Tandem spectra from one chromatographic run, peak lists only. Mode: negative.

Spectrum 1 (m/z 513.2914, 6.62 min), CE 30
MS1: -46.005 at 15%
57.0331 37, 61.9882 170, 188.1206 8, 450.2986 16, 513.2872 999

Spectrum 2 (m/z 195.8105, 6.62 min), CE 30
128.0099 82, 160.8417 836, 195.8105 999

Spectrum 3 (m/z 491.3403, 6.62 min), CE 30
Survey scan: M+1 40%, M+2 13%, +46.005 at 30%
434.2640 203, 435.2614 999, 436.2618 33

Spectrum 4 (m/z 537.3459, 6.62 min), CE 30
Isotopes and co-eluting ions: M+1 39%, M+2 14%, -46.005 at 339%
80.9652 286, 96.9603 87, 100.9334 135, 116.9285 99, 129.1281 158, 213.0957 295, 217.0885 161, 281.0523 349, 351.2536 335, 352.2546 94, 387.2024 116, 415.1965 138, 434.2646 260, 435.2632 999

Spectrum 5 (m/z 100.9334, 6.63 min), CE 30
99.9255 12, 100.9334 999

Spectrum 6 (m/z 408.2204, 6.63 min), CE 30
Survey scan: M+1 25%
79.9571 8, 344.8589 6, 408.2206 999

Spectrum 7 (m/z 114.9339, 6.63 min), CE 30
97.9313 14, 99.9256 152, 114.9339 999

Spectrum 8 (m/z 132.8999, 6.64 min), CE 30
100.9334 230, 115.9204 999, 116.9204 31, 132.9003 204

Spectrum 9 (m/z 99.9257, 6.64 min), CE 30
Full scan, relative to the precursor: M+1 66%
83.9310 23, 99.9256 999

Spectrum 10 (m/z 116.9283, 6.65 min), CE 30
99.9256 17, 116.9285 999

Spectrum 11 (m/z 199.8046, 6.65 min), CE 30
99.9254 80, 162.8389 520, 164.8358 450, 199.8046 999

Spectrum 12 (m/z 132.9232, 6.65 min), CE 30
100.9334 219, 115.9204 999, 132.9230 422

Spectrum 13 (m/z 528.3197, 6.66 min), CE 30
80.9652 79, 100.9336 171, 101.9333 110, 102.9313 98, 108.8648 48, 116.9284 42, 145.9882 40, 433.2619 999, 434.2639 202, 435.2617 613, 493.2119 67

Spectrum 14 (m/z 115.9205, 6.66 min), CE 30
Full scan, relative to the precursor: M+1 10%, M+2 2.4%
99.9257 24, 115.9204 999

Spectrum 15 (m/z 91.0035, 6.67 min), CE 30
44.9981 999

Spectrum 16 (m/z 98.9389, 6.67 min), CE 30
97.9311 9, 98.9068 5, 98.9389 999

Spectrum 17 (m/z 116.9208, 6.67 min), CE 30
99.9256 999

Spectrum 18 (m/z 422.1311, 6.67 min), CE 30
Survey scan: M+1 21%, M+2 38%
103.9125 71, 118.8995 999, 119.9081 38, 130.0873 85, 135.9022 39, 386.1548 86, 422.1313 119

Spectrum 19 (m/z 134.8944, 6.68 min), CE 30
117.9175 7, 134.8943 999

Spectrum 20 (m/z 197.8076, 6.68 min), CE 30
160.8418 232, 162.8388 621, 197.8076 999

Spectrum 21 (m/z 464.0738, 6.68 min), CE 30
96.9599 231, 160.8418 999, 164.0714 180, 165.0745 43, 196.8862 36, 338.2512 71, 405.2308 138, 406.2333 75, 426.3003 365, 427.3055 185, 427.3774 33, 428.3061 56, 429.1028 51, 464.0738 698

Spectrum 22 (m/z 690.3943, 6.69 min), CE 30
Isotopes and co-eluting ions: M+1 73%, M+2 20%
99.9256 162, 100.9335 97, 101.9410 95, 126.9491 157, 168.0429 81, 255.2326 275, 303.2328 166, 368.1436 300, 369.1514 437, 386.1542 999, 387.1618 528, 652.5864 78, 654.6038 234, 690.3899 172

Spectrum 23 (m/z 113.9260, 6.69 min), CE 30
44.9980 7, 97.9312 32, 113.9260 999

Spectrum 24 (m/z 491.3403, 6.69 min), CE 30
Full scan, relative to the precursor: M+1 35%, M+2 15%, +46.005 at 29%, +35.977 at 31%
433.2613 999, 434.2635 44

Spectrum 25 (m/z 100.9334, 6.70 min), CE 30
99.9256 10, 100.9334 999, 100.9613 5

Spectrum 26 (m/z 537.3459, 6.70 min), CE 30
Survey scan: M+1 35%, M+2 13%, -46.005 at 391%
100.9335 39, 280.2639 52, 433.2619 999, 434.2626 64

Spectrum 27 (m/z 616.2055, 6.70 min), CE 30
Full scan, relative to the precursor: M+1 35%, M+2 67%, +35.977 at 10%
141.8677 8, 350.1802 7, 350.2360 192, 358.2950 7, 364.2513 53, 559.1379 6, 570.4979 12, 616.2047 999

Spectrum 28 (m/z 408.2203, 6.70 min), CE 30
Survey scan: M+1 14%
79.9572 7, 408.2201 999

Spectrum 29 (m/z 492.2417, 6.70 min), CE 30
100.9334 75, 433.2613 999, 434.2633 806

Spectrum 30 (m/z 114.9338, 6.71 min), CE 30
97.9310 17, 99.9257 146, 114.9339 999

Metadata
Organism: Mus musculus
Acquired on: Thermo Orbitrap Exploris 120
Treatment: saline control (gavage)
Extract: 80% methanol-water
Material: ileal contents
Time: 8 weeks
Strain: C57BL/6J
Dose: 0 mg/kg
Dataset: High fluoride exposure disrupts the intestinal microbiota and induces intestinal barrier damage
